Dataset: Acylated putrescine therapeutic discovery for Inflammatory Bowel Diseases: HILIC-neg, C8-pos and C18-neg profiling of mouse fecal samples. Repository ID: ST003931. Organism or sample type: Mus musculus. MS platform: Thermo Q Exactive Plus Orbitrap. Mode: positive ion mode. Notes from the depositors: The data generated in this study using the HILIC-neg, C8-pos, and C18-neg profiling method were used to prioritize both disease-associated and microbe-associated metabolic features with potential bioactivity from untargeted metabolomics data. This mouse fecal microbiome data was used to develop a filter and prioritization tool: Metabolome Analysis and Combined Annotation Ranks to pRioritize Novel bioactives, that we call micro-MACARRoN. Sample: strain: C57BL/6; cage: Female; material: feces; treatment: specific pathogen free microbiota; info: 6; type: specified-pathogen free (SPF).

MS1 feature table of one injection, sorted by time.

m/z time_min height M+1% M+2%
545.492 8.98 4.9e5 - -
594.546 8.98 3.9e5 32 -
306.277 8.98 3.8e5 20 -
726.543 8.98 5.5e5 51 -
855.971 8.98 4.6e5 131 -
353.266 8.98 4.3e5 - -
705.274 8.98 3.7e5 64 -
836.602 8.98 3.2e5 49 -
657.494 8.98 4.3e5 - -
718.574 8.99 7.2e5 - -
590.549 8.99 4.0e5 41 -
568.567 9.00 6.3e5 41 12
646.988 9.00 7.8e5 - -
500.467 9.01 1.5e6 34 -
646.737 9.01 8.9e5 48 -
787.570 9.01 7.4e5 44 -
768.554 9.01 7.2e5 48 -
694.519 9.01 4.1e5 - -
694.268 9.01 3.9e5 - -
805.580 9.01 6.1e5 53 -
646.487 9.02 6.6e5 - -
782.614 9.02 5.3e5 55 16
683.512 9.02 3.3e5 - -
800.624 9.02 5.1e5 47 -
672.505 9.02 4.2e5 - -
702.625 9.03 5.2e5 48 -
856.639 9.03 4.7e5 - -
651.567 9.03 6.2e5 47 -
337.273 9.04 1.6e6 25 -
576.506 9.04 8.7e5 - -
593.514 9.04 6.7e5 39 -
683.261 9.04 4.9e5 64 -
683.010 9.04 3.5e5 - -
774.601 9.04 7.2e5 52 -
672.254 9.04 5.4e5 - -
566.551 9.04 3.2e5 - -
672.003 9.05 3.3e5 38 -
699.915 9.05 3.3e5 - -
983.875 9.06 7.9e5 72 33
794.590 9.06 3.6e5 56 -
661.248 9.06 6.7e5 - -
612.591 9.06 5.6e5 - -
605.550 9.07 4.0e5 - -
699.413 9.07 5.3e5 41 -
875.318 9.07 3.4e5 - -
702.600 9.07 5.5e5 49 21
660.997 9.07 5.3e5 - -
680.619 9.08 6.2e5 51 12
565.567 9.08 1.0e6 45 -
661.749 9.08 3.4e5 - -
875.653 9.09 4.3e5 - -
610.577 9.10 7.3e5 43 -
632.559 9.10 6.2e5 38 -
381.297 9.10 3.9e5 - -
547.470 9.10 7.5e5 - -
642.603 9.10 3.5e5 44 -
399.399 9.11 7.7e5 30 -
661.498 9.11 6.2e5 - -
828.520 9.11 4.4e5 55 24
744.590 9.11 1.9e6 55 -
746.605 9.11 1.3e6 48 -
598.541 9.11 9.0e5 42 -
603.496 9.11 8.3e5 39 -
695.579 9.11 5.5e5 45 -
553.459 9.12 1.4e6 39 7
475.415 9.12 9.4e5 34 -
419.352 9.13 4.2e5 33 -
674.572 9.13 1.2e6 45 15
762.601 9.14 1.2e6 47 14
656.618 9.14 5.3e5 51 -
578.531 9.14 4.9e5 57 -
770.569 9.14 4.8e5 - -
686.764 9.14 3.3e5 - -
760.619 9.15 6.8e5 - -
678.583 9.15 3.4e5 - -
624.499 9.15 3.2e5 52 -
677.583 9.16 7.3e5 - -
339.289 9.16 1.9e6 27 4
619.530 9.16 1.6e6 42 -
337.273 9.16 1.5e6 24 -
654.604 9.16 5.6e5 45 -
1000.788 9.16 4.7e5 - -
675.508 9.16 4.6e5 - -
736.543 9.17 4.9e5 - -
675.759 9.17 4.3e5 - -
708.510 9.17 4.2e5 - -
687.443 9.18 4.8e5 - -
730.632 9.18 3.4e5 - -
735.590 9.19 4.3e5 - -
676.010 9.19 4.8e5 - -
686.439 9.20 1.7e6 - -
866.669 9.20 1.7e6 54 19
600.557 9.20 7.8e5 42 9
655.566 9.20 5.4e5 46 -
701.409 9.20 5.4e5 49 -
682.634 9.20 3.4e5 52 -
514.483 9.20 3.5e5 48 -
565.519 9.21 3.6e5 41 -
676.260 9.21 3.6e5 - -
746.614 9.22 1.3e6 - -
949.538 9.22 4.1e5 193 -
680.619 9.23 3.8e5 49 -
753.583 9.23 3.2e5 - -
950.541 9.23 4.1e5 - -
341.305 9.23 5.7e5 24 -
950.207 9.24 6.4e5 - -
728.559 9.25 7.9e5 45 15
674.514 9.25 7.6e5 - -
802.677 9.25 6.6e5 45 12
824.659 9.25 9.9e5 53 17
693.563 9.25 9.3e5 50 13
746.570 9.25 9.3e5 45 -
629.512 9.25 6.5e5 34 -
624.556 9.25 5.3e5 45 -
573.486 9.25 4.1e5 41 -
690.269 9.25 3.8e5 - -
810.599 9.26 3.7e5 - -
752.559 9.26 8.8e5 - -
706.421 9.27 4.4e5 88 -
761.606 9.28 3.6e5 - -
807.596 9.29 6.4e5 54 18
561.486 9.30 1.1e6 40 6
820.605 9.30 5.2e5 - -
634.541 9.30 5.0e5 45 -
667.527 9.30 4.6e5 47 10
662.572 9.30 3.9e5 - -
594.582 9.32 3.5e5 42 -
817.613 9.32 5.5e5 62 28
706.577 9.32 5.0e5 41 -
577.518 9.33 1.9e6 - -
339.289 9.33 1.6e6 22 -
633.486 9.33 1.4e6 42 12
595.529 9.33 7.1e5 37 -
556.530 9.33 3.8e5 - -
299.258 9.33 5.2e5 - -
742.656 9.33 3.9e5 - -
747.611 9.34 9.3e5 51 14
428.425 9.35 8.8e5 32 -
545.509 9.35 6.6e5 46 13
594.543 9.35 5.8e5 39 -
814.633 9.35 5.5e5 47 16
464.483 9.36 1.4e6 34 6
411.399 9.36 5.0e5 39 -
777.586 9.36 5.0e5 65 23
598.560 9.36 8.0e5 39 -
668.619 9.36 3.6e5 44 -
683.598 9.37 3.8e5 51 15
599.501 9.38 7.9e5 42 -
700.646 9.38 4.2e5 47 -
600.556 9.39 5.8e5 - -
634.541 9.39 4.5e5 - -
605.512 9.39 6.4e5 35 -
568.567 9.39 6.3e5 38 9
578.530 9.40 8.2e5 59 -
353.267 9.41 5.1e5 22 -
844.688 9.41 3.6e5 50 -
596.598 9.41 7.8e5 46 11
618.580 9.41 5.4e5 42 -
866.671 9.41 3.4e5 58 -
587.502 9.43 7.2e5 - -
765.586 9.44 1.0e6 46 17
760.630 9.44 6.1e5 42 -
603.534 9.45 1.1e6 49 10
816.693 9.45 5.5e5 52 17
582.547 9.45 4.0e5 43 -
339.289 9.45 1.4e6 24 -
545.509 9.45 1.2e6 51 -
585.502 9.46 1.0e6 43 -
594.583 9.46 5.7e5 41 -
838.675 9.46 4.9e5 56 17
621.546 9.46 3.6e5 45 -
634.542 9.48 6.0e5 - -
642.586 9.48 5.5e5 - -
636.557 9.48 4.4e5 44 -
369.352 9.48 3.5e5 - -
662.607 9.49 1.5e6 42 -
683.599 9.49 3.5e5 52 -
279.232 9.50 4.6e5 - -
593.599 9.51 5.1e5 39 -
625.518 9.51 4.0e5 - -
660.591 9.52 5.4e5 47 -
575.502 9.54 1.1e6 40 -
666.641 9.54 8.4e5 47 12
730.575 9.54 7.2e5 45 -
688.622 9.54 6.9e5 52 -
638.609 9.54 4.8e5 43 -
631.528 9.54 3.5e5 42 -
570.547 9.54 3.4e5 38 -
684.650 9.55 5.0e5 50 -
786.646 9.56 1.7e6 50 18
664.588 9.56 1.8e6 49 11
678.604 9.56 3.3e5 41 -
679.432 9.57 4.9e5 42 12
696.651 9.57 3.7e5 55 15
636.557 9.57 5.5e5 - -
369.352 9.57 4.5e5 - -
682.635 9.58 1.5e6 50 -
704.617 9.58 1.3e6 48 14
612.576 9.59 4.5e5 - -
749.629 9.60 3.6e5 54 -
628.588 9.60 9.2e5 42 -
635.502 9.61 6.3e5 42 -
913.572 9.64 6.4e5 31 -
520.510 9.64 3.4e5 - -
506.494 9.65 1.9e6 36 6
913.237 9.65 4.3e5 72 -
580.604 9.65 3.9e5 39 -
596.562 9.65 1.7e6 47 8
852.691 9.65 7.6e5 48 14
511.450 9.65 7.3e5 39 7
610.578 9.65 6.9e5 46 -
266.284 9.65 6.8e5 20 -
830.709 9.65 5.6e5 52 14
913.906 9.65 5.6e5 14 -
617.492 9.65 4.9e5 39 -
626.592 9.65 3.9e5 45 -
381.298 9.65 3.6e5 - -
640.625 9.66 3.5e5 42 -
662.607 9.67 3.3e5 43 -
676.623 9.68 1.2e6 43 11
654.641 9.69 1.6e6 44 13
556.531 9.70 4.2e5 35 -
494.494 9.70 3.8e5 32 -
620.599 9.70 3.7e5 39 -
882.702 9.70 4.9e5 54 16
860.720 9.70 4.3e5 61 18
722.607 9.70 4.0e5 - -
682.613 9.70 3.5e5 42 -
600.573 9.71 4.9e5 43 -
612.576 9.72 8.3e5 39 -
536.439 9.73 4.0e5 45 -
567.457 9.73 6.5e5 41 -
813.569 9.73 5.8e5 62 21
654.604 9.73 5.1e5 42 9
622.614 9.73 4.5e5 46 -
644.597 9.73 4.0e5 57 -
589.518 9.73 4.0e5 41 -
652.626 9.73 3.4e5 43 -
666.641 9.74 5.9e5 - -
661.518 9.74 4.0e5 39 12
688.623 9.76 4.9e5 40 -
674.607 9.76 3.3e5 - -
686.608 9.77 4.5e5 52 -
664.625 9.77 4.3e5 49 -
648.630 9.78 5.7e5 47 11
696.652 9.78 3.3e5 58 -
626.592 9.79 1.8e6 46 10
627.534 9.79 1.5e6 42 -
670.612 9.79 7.3e5 45 13
622.578 9.79 6.6e5 49 -
339.290 9.79 4.8e5 - -
648.574 9.79 3.9e5 48 -
751.565 9.80 7.5e5 52 -
746.609 9.80 6.1e5 52 18
956.942 9.80 6.2e5 28 30
957.611 9.81 3.6e5 - -
629.549 9.82 7.6e5 44 9
957.276 9.82 5.7e5 - -
956.608 9.82 3.6e5 - -
950.932 9.82 1.2e6 - -
753.583 9.82 7.3e5 61 18
646.612 9.83 3.7e5 43 -
624.629 9.84 4.5e5 43 13
525.465 9.85 3.5e5 - -
575.481 9.85 1.3e6 41 9
532.510 9.85 4.6e5 33 -
520.510 9.86 8.5e5 38 -
584.541 9.86 4.4e5 46 -
719.596 9.87 4.3e5 - -
671.560 9.87 1.4e6 50 12
714.641 9.87 4.9e5 - -
622.614 9.88 1.8e6 44 -
666.604 9.88 9.8e5 47 12
644.596 9.88 7.1e5 46 -
897.721 9.89 3.4e5 - -
874.736 9.90 6.4e5 52 20
896.718 9.91 5.9e5 - -
684.630 9.91 9.1e5 45 12
465.467 9.92 1.1e6 32 -
720.649 9.92 1.0e6 46 14
698.667 9.92 1.3e6 49 12
487.450 9.93 3.2e5 37 -
492.486 9.93 9.9e5 - -
529.439 9.93 7.8e5 34 7
740.656 9.93 4.1e5 46 16
688.622 9.93 9.1e5 48 -
666.640 9.93 8.4e5 - -
656.583 9.93 4.1e5 43 11
551.481 9.94 9.1e5 45 8
636.630 9.94 3.4e5 44 -
667.644 9.95 5.0e5 - -
835.645 9.95 3.5e5 57 19
560.541 9.95 3.5e5 - -
680.656 9.95 3.4e5 55 15
685.414 9.97 8.0e5 50 16
669.442 9.97 6.3e5 47 12
607.567 9.97 9.8e5 43 10
652.661 9.98 6.4e5 51 11
710.668 9.98 4.5e5 51 -
732.649 9.98 4.4e5 40 -
656.620 10.00 3.3e5 46 -
748.644 10.00 3.3e5 54 -
642.604 10.02 1.7e6 43 11
540.469 10.02 6.2e5 - -
571.489 10.02 4.8e5 46 11
541.475 10.02 4.3e5 34 -
341.305 10.02 4.0e5 - -
823.643 10.05 8.4e5 60 17
818.688 10.05 4.9e5 57 19
629.549 10.05 1.2e6 46 -
624.594 10.06 5.4e5 43 -
339.290 10.06 3.7e5 26 -
828.652 10.06 3.5e5 65 -
861.659 10.06 1.3e6 59 19
856.704 10.06 6.9e5 61 22
534.525 10.06 4.4e5 40 -
749.549 10.06 3.8e5 55 19
744.594 10.07 4.5e5 54 14
631.564 10.08 3.6e5 47 -
773.621 10.08 3.5e5 48 16
768.666 10.09 3.8e5 64 18
682.672 10.09 1.1e6 49 12
636.630 10.09 9.7e5 47 -
704.654 10.09 7.6e5 44 10
658.612 10.09 4.1e5 40 -
536.438 10.10 1.0e6 - -
831.523 10.10 5.0e5 65 -
684.630 10.10 3.4e5 49 -
648.630 10.11 7.0e5 47 -
832.192 10.11 5.5e5 - -
734.664 10.11 1.0e6 52 14
589.518 10.11 4.7e5 - -
712.683 10.12 1.2e6 48 14
831.858 10.12 7.7e5 - -
584.562 10.12 7.6e5 41 -
540.469 10.13 3.6e5 - -
620.578 10.13 7.5e5 52 -
672.628 10.13 5.5e5 47 -
650.646 10.13 5.3e5 48 -
628.604 10.13 3.6e5 54 12
527.481 10.14 1.8e6 38 6
505.499 10.14 6.7e5 43 -
536.541 10.14 6.1e5 40 -
694.672 10.14 4.4e5 - -
673.575 10.14 4.7e5 46 -
716.654 10.15 3.8e5 51 -
668.620 10.15 3.3e5 59 -
572.541 10.16 8.0e5 46 -
577.497 10.16 6.5e5 41 9
538.455 10.17 4.7e5 - -
648.609 10.17 4.0e5 56 23
654.623 10.19 4.8e5 45 -
686.646 10.20 3.3e5 50 -
397.383 10.21 4.6e5 33 -
832.704 10.21 1.8e6 56 16
536.438 10.21 1.7e6 46 -
535.431 10.21 3.9e5 - -
891.706 10.21 3.3e5 63 -
886.751 10.22 3.2e5 58 20
515.481 10.23 1.1e6 36 7
493.499 10.23 8.7e5 33 -
657.580 10.23 4.9e5 41 15
569.472 10.24 7.5e5 54 -
524.542 10.24 3.3e5 35 -
531.514 10.25 6.6e5 40 9
562.556 10.26 1.1e6 39 8
544.497 10.28 5.5e5 - -
674.643 10.28 7.7e5 44 12
699.591 10.28 5.7e5 46 -
694.635 10.28 4.4e5 48 -
543.493 10.29 1.2e6 - -
718.669 10.29 1.1e6 48 13
696.687 10.30 1.7e6 47 12
727.567 10.32 1.0e6 53 17
758.609 10.32 8.3e5 57 13
648.609 10.33 1.3e6 49 -
653.564 10.33 7.5e5 53 14
912.767 10.34 6.4e5 63 24
863.676 10.34 5.1e5 63 -
917.722 10.34 8.8e5 61 21
664.661 10.37 5.9e5 46 -
541.496 10.37 4.8e5 34 -
536.541 10.37 1.2e6 42 9
686.644 10.37 6.9e5 46 -
574.557 10.37 4.6e5 42 -
633.581 10.38 3.3e5 48 -
910.751 10.38 5.2e5 - -
915.707 10.40 3.9e5 67 -
659.596 10.44 3.7e5 50 -
529.496 10.44 3.6e5 40 -
893.721 10.45 1.8e6 62 20
583.465 10.46 1.6e6 - -
524.541 10.46 9.0e5 37 8
567.490 10.46 8.9e5 44 10
666.676 10.46 7.2e5 42 12
688.659 10.46 3.3e5 56 -
576.551 10.47 1.3e6 47 12
463.430 10.47 3.9e5 36 -
637.614 10.47 3.3e5 41 14
835.600 10.47 1.5e6 60 25
